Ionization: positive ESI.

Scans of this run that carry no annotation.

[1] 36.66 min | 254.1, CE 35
<pre>
• 103.4 → 5
• 129.2 → 7
• 151.2 → 100
• 152.1 → 69
• 153.3 → 5
• 169.4 → 5
• 170.1 → 4
• 185.6 → 5
• 211.2 → 4
• 226.1 → 14
• 238.2 → 10
• 239.2 → 11
• 240.3 → 5
</pre>

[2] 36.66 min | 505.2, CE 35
<pre>
• 240.8 → 4
• 253.2 → 100
• 329.1 → 37
• 353.1 → 5
• 416.9 → 7
• 476.3 → 4
• 486.1 → 8
• 487.1 → 6
• 490.3 → 4
</pre>

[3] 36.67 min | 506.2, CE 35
<pre>
• 147.2 → 11
• 235.3 → 9
• 252.6 → 11
• 253.2 → 55
• 254.2 → 100
• 263.1 → 82
• 283.4 → 14
• 289.4 → 14
• 325.3 → 15
• 329.5 → 19
• 330.2 → 22
• 339.9 → 12
• 344.9 → 11
• 358.3 → 13
• 397.8 → 14
• 401.9 → 15
• 443.2 → 9
• 469.5 → 20
• 474.8 → 19
• 478.8 → 12
• 487.1 → 10
• 488.4 → 31
</pre>

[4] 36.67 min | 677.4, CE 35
<pre>
• 352.9 → 11
• 385.2 → 39
• 397.0 → 6
• 404.9 → 26
• 424.9 → 79
• 470.4 → 58
• 497.1 → 37
• 521.9 → 15
• 523.4 → 20
• 531.1 → 22
• 536.2 → 25
• 543.2 → 15
• 564.9 → 68
• 567.2 → 38
• 592.1 → 22
• 645.4 → 57
• 647.2 → 32
• 659.3 → 100
</pre>

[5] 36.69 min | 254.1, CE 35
<pre>
• 129.2 → 16
• 130.2 → 5
• 151.2 → 100
• 152.2 → 59
• 154.3 → 5
• 168.3 → 7
• 186.4 → 5
• 225.1 → 8
• 226.1 → 9
• 239.0 → 20
• 240.2 → 5
</pre>

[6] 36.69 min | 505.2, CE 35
<pre>
• 253.2 → 100
• 329.1 → 27
• 334.1 → 5
• 359.6 → 5
• 370.3 → 5
• 377.0 → 4
• 422.7 → 4
• 459.3 → 7
• 463.6 → 5
• 470.3 → 10
• 487.3 → 8
• 496.7 → 6
</pre>

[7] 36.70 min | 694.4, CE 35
<pre>
• 249.0 → 5
• 261.4 → 9
• 317.4 → 9
• 335.4 → 10
• 353.3 → 30
• 401.4 → 5
• 441.0 → 11
• 442.1 → 5
• 483.2 → 9
• 497.5 → 12
• 514.4 → 100
• 553.6 → 28
• 590.5 → 14
• 595.8 → 9
• 596.7 → 7
• 612.3 → 20
• 635.0 → 4
• 659.4 → 41
• 676.1 → 4
</pre>

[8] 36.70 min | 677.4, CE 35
<pre>
• 261.5 → 27
• 299.3 → 65
• 357.3 → 55
• 404.2 → 19
• 407.2 → 73
• 411.3 → 41
• 425.1 → 100
• 428.3 → 64
• 440.7 → 57
• 441.3 → 33
• 477.4 → 35
• 513.4 → 8
• 515.8 → 24
• 539.2 → 48
• 593.3 → 25
• 633.2 → 73
• 635.6 → 33
• 645.2 → 88
</pre>

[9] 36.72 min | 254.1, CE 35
<pre>
• 129.2 → 8
• 130.4 → 4
• 151.2 → 88
• 152.2 → 100
• 153.3 → 6
• 170.3 → 4
• 180.3 → 9
• 198.3 → 6
• 225.3 → 8
• 226.2 → 16
• 239.2 → 11
• 240.1 → 7
</pre>

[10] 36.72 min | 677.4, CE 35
<pre>
• 262.4 → 63
• 277.6 → 59
• 283.7 → 25
• 335.4 → 20
• 353.4 → 50
• 354.9 → 77
• 423.6 → 86
• 425.0 → 71
• 451.4 → 65
• 465.0 → 92
• 551.1 → 12
• 633.3 → 100
• 659.2 → 54
</pre>

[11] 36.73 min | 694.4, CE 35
<pre>
• 261.3 → 29
• 273.3 → 6
• 335.4 → 6
• 353.4 → 100
• 365.2 → 7
• 479.0 → 15
• 497.2 → 22
• 513.9 → 18
• 514.8 → 36
• 539.4 → 8
• 545.3 → 12
• 553.2 → 5
• 560.0 → 13
• 610.4 → 23
• 638.4 → 5
• 655.8 → 9
• 659.0 → 74
• 662.3 → 42
• 663.3 → 13
• 674.2 → 14
• 676.0 → 17
• 676.7 → 18
</pre>

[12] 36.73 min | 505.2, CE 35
<pre>
• 178.9 → 5
• 224.9 → 11
• 253.1 → 12
• 307.3 → 5
• 329.2 → 100
• 336.0 → 6
• 349.7 → 8
• 351.2 → 13
• 358.3 → 32
• 403.0 → 15
• 409.8 → 14
• 412.4 → 8
• 414.1 → 10
• 425.4 → 7
• 461.3 → 15
• 469.5 → 6
• 475.6 → 5
• 486.6 → 30
</pre>

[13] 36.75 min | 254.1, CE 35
<pre>
• 130.1 → 16
• 151.2 → 100
• 152.2 → 60
• 170.1 → 5
• 198.2 → 10
• 225.4 → 9
• 226.4 → 4
• 238.4 → 6
• 239.2 → 8
</pre>

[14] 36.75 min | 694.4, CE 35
<pre>
• 260.2 → 17
• 261.2 → 32
• 317.4 → 20
• 345.2 → 27
• 353.2 → 100
• 453.4 → 12
• 487.1 → 16
• 497.1 → 21
• 500.7 → 16
• 514.1 → 57
• 536.2 → 22
• 596.7 → 56
• 602.4 → 20
• 607.2 → 32
• 618.4 → 21
• 633.6 → 17
• 648.4 → 22
• 652.6 → 15
• 658.4 → 19
• 662.1 → 19
• 663.4 → 13
• 676.2 → 39
</pre>

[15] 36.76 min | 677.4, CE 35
<pre>
• 298.9 → 32
• 305.5 → 18
• 395.2 → 10
• 407.6 → 95
• 425.3 → 90
• 502.2 → 99
• 549.5 → 100
• 565.5 → 35
• 573.5 → 34
• 598.7 → 27
• 602.5 → 49
• 659.2 → 79
• 659.8 → 65
</pre>

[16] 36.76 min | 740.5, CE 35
<pre>
• 599.4 → 100
</pre>

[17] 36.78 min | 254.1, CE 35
<pre>
• 129.2 → 8
• 151.1 → 100
• 152.2 → 39
• 197.1 → 4
• 198.2 → 5
• 225.1 → 4
• 238.2 → 6
• 239.1 → 16
</pre>

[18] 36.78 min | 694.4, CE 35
<pre>
• 243.0 → 17
• 243.6 → 38
• 261.2 → 55
• 353.1 → 30
• 361.3 → 9
• 414.8 → 15
• 432.4 → 45
• 496.6 → 51
• 497.3 → 11
• 513.5 → 32
• 514.1 → 100
• 532.3 → 24
• 553.2 → 19
• 564.4 → 26
• 580.1 → 24
• 582.2 → 35
• 596.6 → 51
• 609.5 → 23
• 633.4 → 41
• 636.6 → 13
• 641.2 → 29
• 676.5 → 28
</pre>

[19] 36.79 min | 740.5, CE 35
<pre>
• 599.4 → 100
</pre>

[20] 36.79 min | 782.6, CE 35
<pre>
• 348.2 → 32
• 368.2 → 32
• 498.1 → 25
• 502.4 → 100
• 520.4 → 65
• 539.4 → 21
• 553.5 → 69
• 575.0 → 51
• 620.7 → 26
• 627.6 → 19
• 635.3 → 28
• 641.6 → 38
• 643.5 → 26
• 657.2 → 19
• 679.3 → 35
• 725.1 → 38
• 726.5 → 34
• 736.3 → 52
• 737.0 → 47
• 739.3 → 27
• 748.3 → 24
• 764.3 → 45
</pre>

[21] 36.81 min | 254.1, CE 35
<pre>
• 129.1 → 7
• 130.2 → 9
• 151.1 → 100
• 152.1 → 42
• 169.7 → 7
• 179.3 → 6
• 197.2 → 7
• 225.1 → 9
• 226.3 → 6
• 238.2 → 17
• 239.3 → 12
• 240.1 → 5
</pre>

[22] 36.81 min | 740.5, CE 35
<pre>
• 599.4 → 100
</pre>

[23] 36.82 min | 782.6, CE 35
<pre>
• 362.0 → 13
• 376.4 → 32
• 421.4 → 12
• 451.3 → 30
• 467.2 → 15
• 472.3 → 17
• 478.8 → 16
• 489.2 → 29
• 502.3 → 100
• 520.4 → 45
• 554.6 → 71
• 588.7 → 14
• 597.6 → 32
• 630.7 → 15
• 641.3 → 75
• 670.4 → 12
• 707.4 → 28
• 710.1 → 42
• 736.2 → 54
• 742.8 → 21
• 750.6 → 65
• 763.8 → 72
</pre>

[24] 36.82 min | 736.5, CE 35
<pre>
• 595.3 → 100
</pre>

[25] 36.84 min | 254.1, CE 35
<pre>
• 129.2 → 13
• 130.2 → 4
• 147.0 → 4
• 151.2 → 100
• 152.3 → 52
• 167.1 → 5
• 169.4 → 4
• 185.2 → 4
• 195.2 → 4
• 197.2 → 5
• 198.2 → 7
• 211.2 → 4
• 236.2 → 11
• 238.2 → 9
• 239.1 → 21
• 240.3 → 4
</pre>

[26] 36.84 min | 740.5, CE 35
<pre>
• 599.4 → 100
</pre>

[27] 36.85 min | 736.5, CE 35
<pre>
• 595.4 → 100
</pre>

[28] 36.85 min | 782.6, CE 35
<pre>
• 441.5 → 18
• 450.3 → 53
• 456.1 → 23
• 499.5 → 28
• 502.3 → 46
• 520.4 → 100
• 539.4 → 20
• 554.1 → 78
• 558.8 → 24
• 608.7 → 15
• 609.9 → 19
• 623.5 → 17
• 641.3 → 23
• 651.6 → 21
• 697.2 → 18
• 699.1 → 12
• 707.7 → 33
• 719.8 → 14
• 736.5 → 17
• 737.9 → 13
• 741.7 → 16
• 764.4 → 57
</pre>

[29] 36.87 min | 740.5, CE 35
<pre>
• 599.4 → 100
</pre>

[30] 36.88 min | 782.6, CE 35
<pre>
• 455.1 → 10
• 502.2 → 65
• 520.4 → 100
• 532.3 → 8
• 548.4 → 86
• 553.7 → 34
• 599.3 → 21
• 606.2 → 7
• 615.1 → 5
• 638.3 → 43
• 642.3 → 18
• 675.7 → 61
• 699.1 → 14
• 709.1 → 17
• 736.4 → 53
• 737.1 → 22
• 738.6 → 22
• 752.7 → 76
• 764.3 → 81
</pre>

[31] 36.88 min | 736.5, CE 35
<pre>
• 595.4 → 100
</pre>

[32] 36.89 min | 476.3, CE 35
<pre>
• 335.2 → 100
</pre>

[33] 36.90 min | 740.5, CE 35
<pre>
• 599.4 → 100
</pre>

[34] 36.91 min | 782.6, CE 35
<pre>
• 314.4 → 11
• 424.4 → 7
• 443.4 → 43
• 453.5 → 6
• 500.3 → 8
• 502.4 → 100
• 503.9 → 6
• 520.3 → 22
• 566.4 → 11
• 587.7 → 9
• 591.2 → 7
• 597.2 → 7
• 601.0 → 8
• 653.3 → 17
• 668.1 → 13
• 670.5 → 13
• 731.0 → 18
• 738.6 → 5
• 739.9 → 23
• 748.0 → 7
• 764.3 → 19
• 765.3 → 18
</pre>

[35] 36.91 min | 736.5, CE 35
<pre>
• 595.3 → 100
</pre>

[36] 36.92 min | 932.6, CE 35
<pre>
• 309.2 → 41
• 629.8 → 8
• 652.3 → 33
• 655.1 → 13
• 676.4 → 18
• 681.9 → 13
• 720.7 → 16
• 771.4 → 16
• 789.1 → 86
• 791.4 → 12
• 800.7 → 100
• 860.4 → 81
• 902.2 → 25
• 906.1 → 47
• 914.1 → 59
</pre>

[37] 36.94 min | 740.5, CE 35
<pre>
• 599.4 → 100
</pre>

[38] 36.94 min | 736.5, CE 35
<pre>
• 595.4 → 100
</pre>

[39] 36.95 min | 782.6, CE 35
<pre>
• 319.0 → 21
• 347.2 → 11
• 431.3 → 17
• 443.3 → 9
• 489.3 → 9
• 502.0 → 100
• 502.6 → 13
• 520.3 → 16
• 609.6 → 8
• 619.8 → 10
• 635.9 → 39
• 651.5 → 7
• 654.1 → 26
• 662.3 → 25
• 666.5 → 19
• 716.3 → 12
• 721.6 → 9
• 736.7 → 33
• 747.3 → 18
• 749.7 → 21
• 760.9 → 23
• 764.4 → 60
</pre>

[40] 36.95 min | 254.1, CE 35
<pre>
• 129.2 → 8
• 151.1 → 100
• 152.1 → 26
• 197.2 → 5
• 225.2 → 6
• 226.1 → 5
• 238.2 → 15
• 239.1 → 6
</pre>

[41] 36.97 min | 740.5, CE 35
<pre>
• 599.4 → 100
</pre>

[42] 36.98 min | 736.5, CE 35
<pre>
• 595.3 → 100
</pre>

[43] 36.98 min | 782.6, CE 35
<pre>
• 233.2 → 16
• 282.4 → 36
• 289.3 → 17
• 313.2 → 19
• 450.9 → 21
• 456.2 → 15
• 502.6 → 100
• 520.5 → 23
• 530.1 → 13
• 599.4 → 13
• 607.7 → 41
• 632.4 → 67
• 641.3 → 23
• 652.5 → 34
• 671.5 → 20
• 699.4 → 27
• 707.8 → 13
• 736.3 → 21
• 737.1 → 23
• 746.7 → 25
• 750.5 → 43
• 764.5 → 30
</pre>

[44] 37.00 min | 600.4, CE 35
<pre>
• 207.3 → 5
• 209.3 → 4
• 221.3 → 12
• 222.2 → 5
• 233.2 → 4
• 281.2 → 6
• 286.3 → 5
• 299.2 → 4
• 364.2 → 4
• 377.4 → 5
• 378.4 → 4
• 392.3 → 5
• 416.3 → 4
• 442.3 → 5
• 494.3 → 6
• 507.3 → 46
• 508.4 → 100
• 563.3 → 4
• 564.5 → 10
• 581.4 → 24
• 582.4 → 45
</pre>

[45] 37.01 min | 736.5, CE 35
<pre>
• 595.3 → 100
</pre>

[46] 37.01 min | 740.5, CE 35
<pre>
• 599.4 → 100
</pre>

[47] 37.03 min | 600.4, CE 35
<pre>
• 209.2 → 4
• 221.2 → 13
• 222.2 → 7
• 281.3 → 5
• 365.4 → 5
• 378.2 → 6
• 416.3 → 5
• 442.4 → 5
• 490.3 → 6
• 507.3 → 23
• 508.3 → 100
• 564.4 → 12
• 581.5 → 9
• 582.4 → 45
</pre>

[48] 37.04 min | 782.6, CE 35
<pre>
• 336.3 → 16
• 415.5 → 17
• 451.3 → 29
• 502.4 → 100
• 520.5 → 62
• 553.5 → 34
• 599.3 → 8
• 600.7 → 8
• 620.4 → 16
• 640.7 → 56
• 666.0 → 27
• 672.2 → 27
• 698.0 → 72
• 708.1 → 60
• 723.0 → 48
• 736.2 → 81
• 738.3 → 16
• 739.2 → 21
• 764.5 → 62
</pre>

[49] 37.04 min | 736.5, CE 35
<pre>
• 595.3 → 100
</pre>

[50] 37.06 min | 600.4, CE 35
<pre>
• 221.2 → 13
• 222.2 → 7
• 233.1 → 4
• 259.3 → 4
• 299.3 → 5
• 365.4 → 6
• 415.6 → 4
• 441.2 → 6
• 442.1 → 4
• 490.1 → 4
• 507.3 → 32
• 508.3 → 100
• 564.5 → 7
• 581.5 → 11
• 582.4 → 44
</pre>

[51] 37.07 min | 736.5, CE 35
<pre>
• 595.3 → 100
</pre>

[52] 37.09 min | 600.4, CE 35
<pre>
• 207.1 → 5
• 221.2 → 14
• 222.2 → 7
• 233.3 → 4
• 392.2 → 4
• 416.4 → 5
• 441.3 → 5
• 442.4 → 7
• 490.4 → 4
• 507.3 → 23
• 508.3 → 100
• 564.4 → 8
• 581.3 → 8
• 582.4 → 47
</pre>

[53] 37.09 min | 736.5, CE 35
<pre>
• 595.3 → 100
</pre>

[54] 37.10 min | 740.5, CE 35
<pre>
• 599.5 → 100
</pre>

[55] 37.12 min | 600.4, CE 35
<pre>
• 207.2 → 5
• 221.2 → 14
• 222.2 → 8
• 225.2 → 4
• 260.3 → 4
• 281.2 → 7
• 286.2 → 4
• 360.3 → 5
• 364.5 → 5
• 365.4 → 4
• 377.4 → 5
• 378.4 → 6
• 392.4 → 5
• 441.2 → 4
• 442.2 → 5
• 490.4 → 6
• 494.2 → 5
• 507.3 → 43
• 508.3 → 100
• 564.4 → 13
• 581.5 → 15
• 582.4 → 61
</pre>

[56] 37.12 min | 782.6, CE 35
<pre>
• 263.3 → 35
• 295.3 → 5
• 323.2 → 4
• 482.2 → 24
• 502.4 → 100
• 520.4 → 58
• 529.8 → 20
• 599.4 → 11
• 609.1 → 19
• 620.6 → 44
• 623.3 → 5
• 625.4 → 4
• 641.8 → 36
• 698.9 → 36
• 736.0 → 60
• 738.6 → 15
• 744.7 → 37
• 748.4 → 20
• 751.2 → 31
• 764.4 → 30
</pre>

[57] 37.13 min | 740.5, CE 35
<pre>
• 599.4 → 100
</pre>

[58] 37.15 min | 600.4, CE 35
<pre>
• 221.2 → 12
• 222.3 → 9
• 281.3 → 4
• 364.2 → 4
• 377.1 → 5
• 378.3 → 7
• 391.3 → 4
• 416.3 → 5
• 442.5 → 5
• 490.5 → 6
• 507.3 → 29
• 508.3 → 100
• 564.4 → 8
• 581.5 → 15
• 582.3 → 51
</pre>

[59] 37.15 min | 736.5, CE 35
<pre>
• 595.3 → 100
</pre>

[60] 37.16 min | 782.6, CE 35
<pre>
• 283.4 → 33
• 307.2 → 22
• 351.2 → 11
• 384.2 → 14
• 396.1 → 19
• 440.2 → 6
• 502.3 → 100
• 520.3 → 31
• 524.9 → 10
• 555.1 → 24
• 567.4 → 14
• 599.4 → 26
• 609.4 → 9
• 619.7 → 45
• 620.6 → 13
• 641.6 → 6
• 680.9 → 27
• 694.2 → 8
• 736.3 → 6
• 746.4 → 7
• 764.0 → 50
• 764.7 → 18
</pre>
